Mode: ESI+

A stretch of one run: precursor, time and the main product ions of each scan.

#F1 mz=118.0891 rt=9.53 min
[70.060]=6
[96.034]=11
[105.040]=4
[110.961]=8
[114.046]=8
[116.128]=3
[118.087]=100

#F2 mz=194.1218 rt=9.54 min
[79.054]=11
[82.934]=12
[89.036]=13
[90.064]=7
[91.055]=12
[92.900]=10
[96.052]=9
[105.035]=15
[105.070]=52
[107.055]=20
[111.075]=7
[121.007]=8
[122.963]=9
[126.006]=10
[133.065]=23
[133.081]=10
[134.069]=23
[135.045]=100
[135.105]=12
[136.972]=12
[138.150]=12
[146.962]=9
[151.944]=7
[153.059]=10
[163.030]=14
[171.025]=15
[171.959]=9
[173.008]=10
[173.984]=14
[174.985]=11
[176.135]=9
[179.153]=10
[184.925]=12
[190.955]=7
[192.105]=12
[192.147]=18

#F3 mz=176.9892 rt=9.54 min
[80.026]=7
[91.052]=26
[92.900]=16
[94.900]=11
[96.954]=14
[97.011]=22
[97.055]=7
[104.963]=17
[107.009]=21
[107.920]=8
[110.916]=33
[119.050]=19
[120.907]=23
[125.003]=73
[125.843]=7
[127.052]=23
[130.011]=17
[132.928]=26
[137.038]=100
[147.992]=23
[175.143]=18

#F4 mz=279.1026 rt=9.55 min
[104.076]=11
[116.964]=11
[121.027]=16
[129.061]=10
[129.072]=12
[135.117]=11
[136.955]=19
[148.994]=19
[149.023]=100
[150.027]=11
[152.060]=17
[153.073]=19
[153.950]=20
[154.079]=11
[162.967]=16
[163.975]=19
[168.069]=10
[173.049]=19
[176.984]=52
[177.981]=19
[178.966]=14
[178.998]=17
[189.129]=10
[194.997]=29
[196.004]=15
[197.009]=18
[199.999]=18
[201.048]=24
[205.009]=11
[219.055]=76
[219.079]=26
[221.008]=18
[221.044]=11
[237.041]=12
[238.058]=15
[272.713]=13

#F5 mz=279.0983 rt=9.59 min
[95.027]=14
[121.028]=35
[129.068]=21
[130.962]=13
[135.945]=19
[137.018]=12
[148.990]=32
[149.019]=100
[149.027]=90
[151.029]=16
[153.960]=25
[154.070]=20
[167.072]=12
[170.027]=21
[171.034]=27
[173.050]=31
[176.983]=56
[177.987]=12
[179.001]=51
[179.022]=12
[180.997]=12
[182.014]=12
[184.089]=19
[194.944]=12
[202.096]=13
[202.998]=35
[212.980]=12
[215.175]=12
[219.058]=67
[229.031]=13
[231.095]=15
[236.045]=16
[248.880]=12
[250.903]=13
[252.151]=12
[269.932]=12

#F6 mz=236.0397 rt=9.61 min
[104.952]=31
[106.993]=41
[110.096]=35
[118.083]=28
[119.081]=23
[130.089]=33
[132.992]=33
[143.010]=26
[146.060]=29
[146.992]=26
[148.966]=31
[148.988]=56
[148.997]=51
[149.059]=28
[149.130]=26
[151.032]=29
[153.954]=38
[154.005]=26
[154.959]=31
[164.963]=28
[164.989]=27
[166.029]=31
[168.005]=24
[175.015]=94
[176.983]=100
[177.975]=23
[179.007]=24
[180.987]=26
[191.090]=26
[195.016]=27
[197.999]=25
[205.994]=27
[209.022]=27
[211.943]=32
[215.142]=27
[217.048]=24

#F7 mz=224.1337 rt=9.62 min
[79.055]=9
[81.042]=5
[89.040]=3
[91.056]=15
[92.057]=5
[93.068]=29
[93.078]=19
[94.038]=5
[94.074]=4
[95.046]=7
[103.054]=10
[105.045]=5
[107.905]=4
[119.048]=7
[119.072]=9
[121.065]=31
[121.083]=5
[121.135]=3
[122.073]=4
[125.967]=4
[149.959]=4
[149.978]=4
[152.061]=3
[155.928]=4
[165.054]=100
[165.146]=3
[166.060]=5
[167.058]=4
[177.954]=3
[178.960]=4
[179.126]=4
[185.957]=4
[187.109]=4
[193.992]=5
[195.999]=4
[207.125]=3

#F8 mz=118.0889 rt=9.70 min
[90.048]=7
[92.045]=10
[98.867]=2
[115.053]=10
[118.085]=100

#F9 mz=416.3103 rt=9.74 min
[86.062]=78
[91.058]=46
[104.072]=100
[115.048]=61
[123.055]=49
[129.101]=59
[132.075]=42
[133.068]=62
[140.114]=43
[184.073]=66
[197.887]=41
[216.899]=41
[221.151]=41
[230.976]=43
[243.118]=45
[254.061]=42
[270.914]=41
[286.929]=41
[293.008]=41
[298.992]=46
[303.949]=41
[306.160]=42
[312.704]=47
[338.141]=43
[346.872]=53
[352.882]=42
[356.165]=61
[361.123]=45
[370.126]=47
[374.916]=64
[379.125]=50
[380.274]=69
[386.107]=45
[388.201]=46
[398.293]=70
[399.300]=69

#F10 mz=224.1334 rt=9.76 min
[77.037]=5
[78.051]=7
[91.056]=78
[92.055]=8
[93.070]=68
[95.049]=7
[102.891]=7
[103.052]=19
[107.047]=7
[111.984]=5
[118.949]=9
[120.055]=6
[121.010]=5
[121.065]=49
[122.063]=5
[122.082]=5
[123.080]=7
[133.089]=8
[135.042]=7
[136.081]=8
[137.042]=6
[149.020]=5
[153.004]=4
[155.976]=6
[160.969]=8
[163.040]=10
[163.081]=5
[164.082]=7
[165.055]=100
[165.069]=33
[166.055]=14
[178.125]=11
[187.994]=6
[195.094]=12
[199.011]=5
[205.033]=6

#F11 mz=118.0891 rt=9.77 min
[87.873]=3
[92.952]=8
[96.034]=8
[102.055]=9
[103.069]=10
[118.087]=100

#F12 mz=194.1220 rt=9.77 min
[89.037]=21
[90.047]=8
[92.080]=4
[101.933]=4
[103.951]=8
[105.071]=26
[107.053]=41
[108.052]=8
[109.031]=9
[122.038]=11
[125.002]=11
[133.066]=26
[134.102]=9
[135.043]=100
[135.069]=8
[135.922]=4
[136.045]=17
[138.070]=7
[149.007]=5
[150.057]=8
[153.933]=8
[153.945]=10
[165.036]=8
[167.155]=8
[170.904]=4
[172.980]=11
[174.010]=11
[176.969]=5
[177.104]=6
[177.138]=9
[180.023]=9
[186.954]=7
[188.931]=9
[190.982]=7
[192.105]=9
[194.119]=64

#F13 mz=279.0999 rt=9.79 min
[91.055]=4
[106.940]=6
[111.049]=4
[118.109]=4
[129.068]=5
[131.973]=6
[132.991]=8
[133.020]=4
[135.946]=9
[148.956]=4
[149.023]=35
[149.035]=5
[150.027]=6
[151.018]=7
[153.957]=12
[154.971]=6
[162.969]=5
[171.034]=7
[173.049]=5
[173.069]=4
[176.982]=26
[177.984]=11
[179.005]=4
[183.036]=9
[194.997]=16
[195.954]=4
[197.011]=11
[201.046]=11
[203.002]=5
[211.949]=4
[219.059]=12
[224.926]=4
[236.029]=8
[253.885]=4
[255.021]=4
[279.096]=100

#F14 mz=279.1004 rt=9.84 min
[98.998]=9
[107.947]=14
[109.036]=12
[117.012]=9
[118.943]=10
[121.029]=9
[125.014]=16
[132.991]=16
[135.943]=16
[136.951]=17
[144.957]=9
[149.025]=94
[150.029]=9
[154.074]=11
[154.086]=15
[160.988]=9
[161.080]=9
[162.901]=9
[163.974]=10
[166.945]=9
[168.025]=9
[173.051]=21
[173.067]=12
[176.987]=100
[178.005]=9
[178.998]=17
[180.979]=10
[183.045]=27
[194.997]=38
[201.051]=14
[204.009]=9
[212.871]=9
[219.060]=74
[219.964]=9
[221.010]=12
[251.037]=10

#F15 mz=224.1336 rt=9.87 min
[77.036]=5
[77.043]=3
[78.045]=7
[79.062]=4
[89.063]=3
[91.054]=44
[93.069]=53
[94.074]=15
[102.971]=3
[115.955]=5
[119.049]=6
[119.058]=4
[120.032]=3
[120.045]=4
[121.065]=30
[121.088]=4
[122.067]=9
[139.072]=5
[143.047]=4
[149.016]=8
[149.024]=11
[152.061]=4
[156.979]=4
[161.027]=4
[163.041]=10
[165.055]=100
[165.079]=4
[166.057]=11
[166.070]=4
[167.997]=4
[177.968]=4
[179.128]=4
[184.986]=3
[197.005]=4
[216.980]=4
[219.939]=3

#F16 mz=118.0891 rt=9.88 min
[78.995]=5
[87.005]=6
[105.038]=13
[115.055]=3
[118.086]=100

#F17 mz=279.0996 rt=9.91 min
[77.037]=10
[95.009]=9
[132.995]=18
[133.106]=9
[136.956]=39
[147.966]=10
[149.026]=46
[149.048]=9
[153.957]=31
[167.999]=17
[169.999]=10
[173.050]=11
[173.075]=13
[176.985]=100
[178.975]=9
[179.002]=25
[183.046]=10
[183.057]=10
[184.963]=10
[191.022]=9
[191.035]=25
[195.003]=21
[196.007]=15
[201.046]=22
[202.047]=24
[203.003]=13
[204.024]=9
[204.967]=10
[205.016]=14
[219.028]=16
[219.059]=92
[223.029]=9
[224.879]=15
[237.015]=9
[255.919]=10
[276.200]=10

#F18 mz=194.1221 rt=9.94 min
[77.040]=8
[80.057]=8
[89.036]=9
[95.051]=7
[99.986]=7
[105.040]=7
[105.071]=25
[106.081]=8
[107.048]=57
[107.063]=17
[108.004]=4
[108.052]=4
[110.069]=4
[112.071]=3
[127.928]=8
[132.072]=9
[133.067]=37
[133.089]=9
[135.043]=100
[136.047]=8
[136.118]=10
[137.017]=8
[137.896]=4
[137.982]=7
[138.047]=9
[138.069]=4
[149.065]=9
[149.961]=8
[167.024]=5
[174.043]=9
[178.999]=10
[179.953]=4
[185.038]=8
[188.975]=9
[194.120]=13

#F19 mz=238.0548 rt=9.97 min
[90.945]=22
[107.974]=20
[109.100]=18
[113.062]=17
[122.109]=18
[125.002]=100
[132.961]=22
[134.990]=17
[137.045]=22
[137.085]=20
[141.071]=22
[144.937]=21
[147.112]=20
[149.063]=22
[149.987]=19
[153.957]=36
[163.110]=24
[164.967]=20
[167.086]=17
[176.985]=16
[177.979]=35
[178.058]=18
[184.952]=19
[188.929]=18
[189.966]=16
[194.996]=32
[196.014]=20
[210.112]=24
[213.058]=21
[214.890]=16
[220.878]=21
[222.122]=19
[224.969]=17
[232.956]=17
[236.045]=20
[236.175]=22

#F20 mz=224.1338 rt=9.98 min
[84.975]=7
[91.055]=68
[92.057]=15
[93.070]=69
[94.068]=6
[94.079]=7
[95.052]=9
[102.046]=5
[103.054]=5
[106.048]=5
[107.053]=6
[116.972]=5
[119.050]=5
[120.057]=5
[121.064]=40
[121.083]=6
[122.065]=5
[133.029]=6
[148.118]=5
[149.023]=7
[153.958]=6
[163.042]=6
[164.039]=5
[165.056]=100
[165.068]=27
[165.087]=5
[169.032]=6
[183.193]=5
[187.021]=5
[198.029]=6
[202.941]=6
[204.967]=5
[215.984]=6
[222.117]=6
[222.133]=6
[224.130]=85

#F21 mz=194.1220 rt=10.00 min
[103.054]=16
[105.071]=19
[106.073]=7
[106.990]=11
[107.050]=50
[108.052]=11
[109.990]=8
[116.072]=8
[116.989]=9
[117.955]=7
[118.949]=7
[122.095]=7
[123.044]=14
[125.008]=6
[128.920]=8
[131.994]=9
[133.063]=15
[133.090]=5
[134.070]=9
[135.044]=100
[135.179]=4
[136.040]=9
[136.049]=20
[136.063]=7
[151.096]=7
[166.023]=10
[167.048]=8
[167.967]=6
[174.093]=6
[176.068]=5
[188.925]=6
[192.139]=13
[194.126]=24

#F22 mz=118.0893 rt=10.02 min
[99.035]=10
[105.037]=7
[112.055]=5
[113.964]=8
[114.041]=9
[118.085]=100

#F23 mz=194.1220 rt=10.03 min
[90.047]=8
[103.054]=4
[105.045]=6
[105.070]=16
[106.070]=12
[107.050]=60
[107.083]=7
[108.052]=4
[109.044]=6
[125.007]=5
[133.065]=54
[134.066]=8
[135.044]=100
[136.049]=6
[137.054]=7
[138.063]=11
[147.029]=8
[148.022]=4
[151.968]=5
[158.059]=5
[159.048]=9
[167.052]=6
[170.995]=5
[181.039]=7
[192.133]=12

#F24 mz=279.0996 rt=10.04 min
[95.005]=18
[105.031]=10
[121.029]=17
[123.126]=10
[128.058]=11
[132.995]=10
[136.954]=42
[141.012]=11
[141.072]=20
[148.990]=23
[149.022]=61
[149.055]=12
[150.968]=11
[150.977]=12
[153.070]=19
[153.955]=13
[158.979]=11
[159.982]=11
[171.031]=14
[171.047]=10
[176.984]=63
[177.980]=18
[183.038]=29
[197.014]=13
[200.010]=11
[200.987]=11
[201.045]=38
[202.960]=11
[204.945]=10
[207.886]=10
[219.059]=100
[221.033]=11
[222.010]=11
[228.908]=12
[237.025]=16
[238.068]=14

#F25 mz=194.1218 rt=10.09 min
[79.054]=9
[81.034]=7
[84.937]=6
[90.044]=8
[91.052]=9
[103.054]=6
[105.070]=67
[106.117]=6
[107.049]=62
[108.055]=16
[110.069]=10
[114.948]=8
[133.066]=32
[133.082]=15
[133.163]=4
[134.827]=3
[135.045]=100
[136.047]=33
[138.065]=8
[138.081]=11
[149.014]=8
[149.179]=4
[150.968]=12
[151.985]=8
[165.036]=7
[176.086]=9
[187.921]=10
[192.140]=14

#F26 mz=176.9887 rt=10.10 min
[91.051]=22
[109.076]=20
[125.032]=23
[131.060]=22
[136.042]=21
[137.041]=100
[146.015]=8
[147.014]=22
[147.025]=22
[148.018]=24
[151.071]=9
[158.098]=18
[169.949]=18

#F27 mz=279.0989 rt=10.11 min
[95.006]=7
[111.054]=8
[113.025]=7
[126.099]=7
[135.943]=13
[141.016]=8
[148.990]=11
[149.025]=100
[153.956]=14
[160.975]=8
[164.013]=7
[167.032]=8
[170.041]=7
[173.000]=7
[173.992]=7
[176.986]=60
[177.006]=14
[179.000]=19
[185.096]=8
[194.995]=11
[196.007]=8
[197.010]=14
[201.046]=30
[202.015]=7
[219.059]=46
[220.061]=10
[220.137]=8
[221.049]=7
[223.024]=8
[227.885]=8
[237.041]=7
[238.044]=7
[244.062]=8
[245.173]=7
[247.932]=7
[254.920]=7

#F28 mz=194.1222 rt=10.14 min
[79.056]=3
[84.044]=5
[89.040]=5
[89.057]=4
[105.071]=7
[105.084]=7
[106.075]=5
[107.050]=52
[108.053]=12
[112.912]=4
[121.091]=6
[123.965]=5
[125.001]=9
[133.067]=14
[134.969]=5
[135.044]=100
[135.068]=14
[135.154]=3
[136.045]=5
[137.063]=4
[138.052]=9
[138.071]=19
[149.143]=6
[149.957]=7
[149.978]=8
[151.977]=7
[157.905]=6
[164.995]=7
[166.133]=6
[172.980]=8
[187.019]=6
[188.965]=6
[190.988]=3

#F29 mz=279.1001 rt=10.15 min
[90.948]=14
[121.027]=16
[136.953]=18
[145.899]=10
[148.992]=21
[149.025]=100
[153.954]=17
[154.066]=25
[161.019]=15
[163.969]=19
[163.978]=22
[165.040]=11
[165.989]=22
[171.039]=12
[173.056]=35
[176.983]=60
[177.002]=11
[177.982]=30
[178.994]=23
[179.973]=12
[183.038]=11
[192.162]=11
[194.998]=35
[196.003]=38
[197.006]=21
[199.184]=10
[201.045]=18
[202.028]=11
[203.003]=22
[205.009]=22
[209.040]=11
[216.987]=11
[219.057]=38
[224.922]=11
[236.036]=12
[259.092]=11

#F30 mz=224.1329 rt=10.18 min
[77.037]=18
[78.999]=7
[88.020]=7
[91.054]=83
[91.094]=6
[92.054]=7
[93.069]=58
[93.086]=8
[94.073]=8
[95.052]=16
[95.063]=9
[96.068]=9
[105.043]=7
[107.050]=7
[119.050]=25
[119.068]=9
[120.058]=15
[121.065]=61
[122.151]=5
[135.044]=11
[141.961]=5
[143.958]=7
[155.978]=5
[163.037]=12
[163.075]=5
[165.054]=100
[165.085]=7
[165.155]=8
[170.975]=7
[179.024]=8
[187.049]=8
[195.125]=6
[215.000]=5
[215.023]=7
[222.108]=8
[224.129]=73

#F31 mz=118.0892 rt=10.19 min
[84.919]=10
[94.943]=5
[100.867]=2
[105.035]=10
[113.964]=10
[118.087]=100

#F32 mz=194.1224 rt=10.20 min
[78.043]=6
[79.017]=5
[79.054]=7
[90.956]=6
[91.056]=9
[92.905]=6
[105.072]=14
[105.082]=7
[107.049]=40
[107.059]=5
[118.036]=5
[119.011]=5
[125.000]=12
[125.965]=5
[133.057]=5
[133.069]=6
[133.096]=4
[134.068]=9
[135.044]=100
[135.067]=6
[136.047]=13
[143.976]=5
[149.956]=7
[165.030]=6
[167.977]=5
[167.991]=5
[176.068]=8
[180.987]=4
[189.960]=4

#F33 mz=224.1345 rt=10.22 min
[77.039]=11
[79.054]=7
[91.054]=37
[93.068]=51
[94.072]=13
[96.016]=5
[102.046]=3
[114.968]=6
[116.974]=5
[118.031]=9
[119.050]=15
[121.066]=23
[121.076]=7
[121.101]=6
[122.043]=8
[122.065]=12
[135.054]=7
[135.977]=8
[139.074]=6
[149.025]=6
[153.979]=6
[155.972]=5
[161.973]=6
[165.055]=100
[165.075]=14
[166.058]=6
[166.070]=10
[171.017]=7
[177.952]=5
[178.936]=6
[178.962]=5
[181.072]=6
[184.954]=12
[187.965]=8
[194.030]=4
[202.987]=7

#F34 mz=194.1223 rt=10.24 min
[80.056]=6
[86.011]=7
[91.901]=4
[92.900]=7
[94.038]=7
[95.127]=6
[104.055]=13
[105.077]=14
[107.049]=84
[125.020]=9
[128.927]=4
[133.065]=45
[134.069]=6
[135.044]=100
[135.844]=3
[136.049]=13
[137.058]=7
[138.076]=6
[149.959]=7
[151.037]=6
[153.019]=5
[156.005]=4
[162.993]=7
[165.071]=5
[177.095]=7
[190.071]=5
[194.119]=33

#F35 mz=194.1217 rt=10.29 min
[77.040]=6
[79.056]=9
[89.040]=8
[90.045]=15
[95.051]=8
[102.040]=8
[105.070]=36
[107.051]=63
[108.053]=8
[110.101]=4
[116.110]=5
[118.043]=5
[118.943]=8
[119.957]=6
[120.985]=6
[123.963]=6
[125.967]=6
[127.937]=7
[131.090]=7
[133.067]=54
[134.067]=4
[135.044]=100
[135.061]=16
[135.117]=7
[136.051]=7
[138.067]=9
[145.023]=5
[150.979]=6
[153.981]=6
[165.036]=6
[166.947]=4
[166.981]=7
[177.010]=6
[177.073]=7
[182.941]=5
[192.139]=5

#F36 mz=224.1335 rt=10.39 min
[77.036]=12
[79.054]=12
[91.054]=57
[91.061]=11
[93.070]=52
[94.076]=11
[95.043]=5
[96.052]=6
[103.055]=29
[104.059]=6
[108.031]=9
[115.055]=6
[119.050]=6
[121.064]=32
[121.083]=7
[122.034]=7
[122.070]=5
[134.942]=6
[135.045]=5
[135.115]=5
[136.077]=6
[145.073]=7
[148.113]=6
[148.979]=7
[149.027]=5
[152.977]=8
[163.038]=7
[163.075]=10
[165.055]=100
[165.097]=8
[167.086]=7
[178.048]=5
[184.963]=7
[185.025]=7
[190.000]=6
[206.082]=6

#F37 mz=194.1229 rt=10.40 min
[79.051]=6
[81.033]=6
[89.040]=15
[90.048]=5
[91.967]=5
[95.051]=3
[96.053]=5
[102.948]=6
[105.072]=24
[105.120]=7
[106.073]=6
[107.048]=29
[107.077]=5
[118.039]=7
[133.030]=5
[133.066]=14
[134.060]=10
[135.044]=100
[136.049]=12
[136.068]=7
[136.101]=4
[138.067]=4
[151.966]=5
[164.950]=3
[164.991]=7
[168.981]=6
[173.042]=4
[176.068]=7
[187.007]=4

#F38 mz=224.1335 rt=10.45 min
[81.031]=7
[91.054]=80
[91.069]=14
[92.054]=8
[93.057]=9
[93.069]=43
[93.089]=13
[94.073]=11
[95.052]=7
[104.016]=8
[105.045]=17
[106.939]=9
[119.050]=21
[121.064]=86
[122.971]=9
[129.993]=16
[130.965]=11
[132.956]=10
[145.064]=9
[146.061]=9
[152.091]=10
[163.038]=23
[164.076]=9
[164.812]=7
[165.056]=100
[165.070]=18
[166.056]=44
[170.942]=8
[174.981]=8
[176.987]=9
[180.014]=7
[187.017]=8
[204.941]=7
[216.982]=8
[220.937]=9
[220.967]=11

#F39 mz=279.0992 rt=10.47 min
[95.002]=11
[105.035]=9
[121.031]=14
[121.076]=8
[128.070]=7
[141.082]=7
[149.023]=100
[150.954]=8
[153.958]=29
[162.962]=12
[167.000]=12
[171.035]=14
[172.210]=8
[173.051]=31
[176.984]=27
[178.999]=12
[179.032]=8
[183.034]=18
[194.996]=36
[195.013]=13
[196.005]=11
[201.047]=22
[202.046]=9
[205.018]=10
[210.203]=8
[211.914]=8
[217.957]=8
[219.038]=22
[219.057]=44
[219.071]=10
[220.060]=16
[232.923]=7
[236.037]=10
[237.034]=13
[238.062]=9
[250.976]=7

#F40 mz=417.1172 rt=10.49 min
[80.947]=28
[84.961]=31
[104.116]=29
[110.082]=28
[134.102]=30
[135.056]=35
[155.051]=38
[179.044]=33
[179.051]=42
[188.036]=29
[191.069]=31
[199.914]=30
[214.915]=29
[262.206]=30
[286.020]=29
[295.085]=80
[295.969]=31
[296.088]=83
[325.158]=35
[329.084]=29
[345.088]=82
[346.087]=39
[346.861]=32
[348.991]=33
[355.140]=30
[355.897]=29
[358.060]=34
[370.341]=32
[371.863]=35
[385.072]=61
[385.090]=75
[386.110]=29
[388.925]=29
[390.739]=29
[399.098]=100
[400.120]=31
